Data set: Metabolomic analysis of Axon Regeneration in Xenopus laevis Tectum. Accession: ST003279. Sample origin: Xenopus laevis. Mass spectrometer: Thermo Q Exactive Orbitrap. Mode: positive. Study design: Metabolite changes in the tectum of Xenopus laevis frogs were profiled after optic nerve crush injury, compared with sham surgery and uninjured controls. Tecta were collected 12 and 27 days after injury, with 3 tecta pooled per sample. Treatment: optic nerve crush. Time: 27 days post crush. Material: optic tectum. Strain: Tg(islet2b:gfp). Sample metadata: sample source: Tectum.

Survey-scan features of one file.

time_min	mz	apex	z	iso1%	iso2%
2.19	767.4540	1.4e5	-	-	-
2.19	729.4171	1.4e5	-	-	-
2.19	169.1332	1.4e5	-	-	-
2.19	521.2556	1.4e5	-	-	-
2.19	389.1769	1.4e5	-	-	-
2.19	359.2217	1.4e5	-	-	-
2.19	516.3007	1.4e5	-	-	-
2.19	122.0965	1.4e5	-	-	-
2.19	81.9883	1.3e5	-	-	-
2.19	67.5975	1.3e5	-	-	-
2.19	196.2057	1.3e5	-	-	-
2.19	308.2424	1.3e5	-	-	-
2.19	393.2850	1.3e5	-	-	-
2.19	108.0810	1.3e5	-	-	-
2.19	421.3163	1.3e5	-	-	-
2.19	180.0587	1.3e5	-	-	-
2.19	193.1333	1.3e5	-	-	-
2.19	312.2889	1.3e5	-	-	-
2.19	679.4012	1.3e5	1	36	-
2.19	87.0921	1.2e5	-	-	-
2.19	537.2297	1.2e5	-	-	-
2.19	300.2891	1.2e5	-	-	-
2.19	155.1442	1.2e5	-	-	-
2.19	342.3358	1.2e5	-	-	-
2.19	214.1814	1.2e5	-	-	-
2.19	312.3618	1.2e5	-	-	-
2.19	160.1329	1.2e5	-	-	-
2.19	195.1224	1.2e5	-	-	-
2.19	449.3477	1.2e5	-	-	-
2.19	314.3047	1.2e5	-	-	-
2.19	658.4720	1.2e5	-	-	-
2.19	702.4982	1.2e5	1	34	-
2.19	226.9510	1.2e5	-	-	-
2.19	509.2864	1.1e5	-	-	-
2.19	176.1391	1.1e5	-	-	-
2.19	240.1801	1.1e5	-	-	-
2.19	388.3929	1.1e5	-	-	-
2.19	746.5245	1.1e5	1	40	-
2.19	479.3582	1.1e5	-	-	-
2.19	126.1276	1.1e5	-	-	-
2.19	251.1847	1.1e5	-	-	-
2.19	374.3409	1.1e5	-	-	-
2.19	99.0920	1.1e5	-	-	-
2.19	155.1540	1.1e5	-	-	-
2.19	773.4432	1.1e5	-	-	-
2.19	106.0864	1.1e5	-	-	-
2.19	752.5137	1.0e5	1	52	-
2.19	72.4892	1.0e5	-	-	-
2.19	785.4122	1.0e5	1	39	-
2.19	592.3888	1.0e5	-	-	-
2.19	178.1336	1.0e5	-	-	-
2.19	224.1753	1.0e5	-	-	-
2.19	635.3747	1.0e5	-	-	-
2.19	140.0680	1.0e5	-	-	-
2.19	636.4150	9.9e4	-	-	-
2.19	150.1275	9.8e4	-	-	-
2.19	114.1045	9.7e4	-	-	-
2.19	282.1904	9.6e4	-	-	-
2.19	280.2993	9.4e4	-	-	-
2.19	296.2425	9.3e4	-	-	-
2.19	460.2677	9.3e4	-	-	-
2.19	268.2113	9.3e4	-	-	-
2.19	581.3647	9.3e4	-	-	-
2.19	90.9771	9.3e4	-	-	-
2.19	493.3124	9.2e4	-	-	-
2.19	158.1537	9.2e4	-	-	-
2.19	373.2458	9.2e4	-	-	-
2.19	196.1441	9.1e4	-	-	-
2.19	537.3385	8.8e4	-	-	-
2.19	205.1907	8.8e4	-	-	-
2.19	222.1696	8.7e4	-	-	-
2.19	172.1693	8.7e4	-	-	-
2.19	115.1231	8.6e4	-	-	-
2.19	173.0782	8.6e4	-	-	-
2.19	414.2144	8.6e4	-	-	-
2.19	477.2295	8.5e4	-	-	-
2.19	255.1561	8.5e4	-	-	-
2.19	303.1198	8.5e4	-	-	-
2.19	318.2786	8.5e4	-	-	-
2.19	790.5511	8.4e4	-	-	-
2.19	244.2266	8.3e4	-	-	-
2.19	221.1855	8.3e4	-	-	-
2.19	680.4410	8.3e4	-	-	-
2.19	614.4460	8.2e4	-	-	-
2.19	158.9638	8.2e4	-	-	-
2.19	330.3150	8.2e4	-	-	-
2.19	326.3774	8.1e4	-	-	-
2.19	387.0863	8.0e4	-	-	-
2.19	340.3931	8.0e4	-	-	-
2.19	288.2890	7.9e4	-	-	-
2.19	319.1146	7.8e4	-	-	-
2.19	328.2322	7.8e4	-	-	-
2.19	228.2682	7.8e4	-	-	-
2.19	504.3366	7.8e4	-	-	-
2.19	336.2364	7.7e4	-	-	-
2.19	548.3628	7.7e4	-	-	-
2.19	289.1404	7.5e4	-	-	-
2.19	165.1384	7.5e4	-	-	-
2.19	444.3307	7.4e4	-	-	-
2.19	188.1641	7.2e4	-	-	-
2.19	693.4350	7.2e4	-	-	-
2.19	375.1612	7.1e4	-	-	-
2.19	438.3778	7.1e4	-	-	-
2.19	117.1023	7.1e4	-	-	-
2.19	194.1285	7.1e4	-	-	-
2.19	250.2008	7.1e4	-	-	-
2.19	116.1435	7.0e4	-	-	-
2.19	405.0522	6.9e4	-	-	-
2.19	318.2914	6.9e4	-	-	-
2.19	416.2846	6.9e4	-	-	-
2.19	512.4145	6.8e4	-	-	-
2.19	697.4521	6.8e4	-	-	-
2.19	109.0762	6.8e4	-	-	-
2.19	394.3517	6.8e4	-	-	-
2.19	473.2636	6.7e4	-	-	-
2.19	270.2786	6.7e4	-	-	-
2.19	242.9250	6.7e4	-	-	-
2.19	482.4039	6.6e4	-	-	-
2.19	591.3495	6.6e4	-	-	-
2.19	142.1589	6.5e4	-	-	-
2.19	106.0653	6.5e4	-	-	-
2.19	495.0893	6.5e4	-	-	-
2.19	625.3907	6.5e4	-	-	-
2.19	675.4386	6.4e4	-	-	-
2.19	129.1386	6.4e4	-	-	-
2.19	415.3022	6.3e4	-	-	-
2.19	477.3427	6.3e4	-	-	-
2.19	176.1431	6.2e4	-	-	-
2.19	472.2742	6.2e4	-	-	-
2.19	468.3886	6.2e4	-	-	-
2.19	157.1697	6.0e4	-	-	-
2.19	174.1486	5.9e4	-	-	-
2.19	169.1697	5.9e4	-	-	-
2.19	605.3837	5.8e4	-	-	-
2.19	303.1408	5.8e4	-	-	-
2.19	570.4200	5.7e4	-	-	-
2.19	186.1850	5.7e4	-	-	-
2.19	398.2405	5.6e4	-	-	-
2.19	498.3989	5.6e4	-	-	-
2.19	242.2837	5.6e4	-	-	-
2.19	285.2894	5.6e4	-	-	-
2.19	429.3177	5.5e4	-	-	-
2.19	669.4169	5.5e4	-	-	-
2.19	570.4564	5.4e4	-	-	-
2.19	449.2862	5.4e4	-	-	-
2.19	614.4822	5.3e4	-	-	-
2.19	817.4694	5.3e4	-	-	-
2.19	834.5766	5.2e4	-	-	-
2.19	342.1011	5.2e4	-	-	-
2.19	74.8147	5.2e4	-	-	-
2.19	730.5297	5.2e4	-	-	-
2.19	774.5405	5.2e4	-	-	-
2.19	721.5052	5.1e4	-	-	-
2.19	556.4407	5.1e4	-	-	-
2.19	454.3727	5.1e4	-	-	-
2.19	173.1071	5.0e4	-	-	-
2.19	254.2836	5.0e4	-	-	-
2.19	375.1956	5.0e4	-	-	-
2.26	95.0607	4.4e5	-	-	-
2.26	87.1002	2.9e5	-	-	-
2.26	75.1003	2.6e5	-	-	-
2.26	100.1124	2.2e5	-	-	-
2.26	123.0791	1.6e5	-	-	-
2.26	81.0452	1.6e5	-	-	-
2.26	85.0765	1.5e5	-	-	-
2.26	81.9883	1.0e5	-	-	-
2.37	346.3094	4.6e5	1	31	-
2.37	277.1133	4.5e5	1	12	-
2.37	604.3522	4.4e5	1	24	-
2.37	125.1072	4.3e5	-	-	-
2.37	300.2008	4.2e5	1	22	-
2.37	620.4352	4.2e5	1	29	-
2.37	261.1302	4.2e5	1	13	-
2.37	625.2815	4.1e5	1	28	-
2.37	118.1226	4.1e5	-	-	-
2.37	576.4090	4.0e5	1	35	-
2.37	641.3644	4.0e5	1	35	-
2.37	97.0763	3.8e5	-	-	-
2.37	437.2345	3.8e5	1	24	-
2.37	349.1823	3.7e5	1	23	-
2.37	597.3382	3.7e5	1	34	-
2.37	553.3122	3.6e5	1	29	-
2.37	256.1747	3.4e5	-	-	-
2.37	296.2940	3.4e5	1	17	-
2.37	532.3828	3.3e5	1	26	-
2.37	324.1502	3.3e5	1	27	-
2.37	141.1019	3.2e5	-	-	-
2.37	393.2083	3.2e5	1	9	-
2.37	761.3913	3.2e5	1	29	-
2.37	352.1815	3.1e5	1	16	-
2.37	685.3907	3.1e5	1	35	-
2.37	697.3599	3.1e5	1	36	-
2.37	102.1279	3.1e5	-	-	-
2.37	139.1227	3.0e5	-	-	-
2.37	359.2215	3.0e5	-	-	-
2.37	741.3858	3.0e5	1	22	-
2.37	130.1589	2.9e5	-	-	-
2.37	277.1041	2.9e5	-	-	-
2.37	653.3337	2.9e5	1	34	-
2.37	116.1070	2.8e5	-	-	-
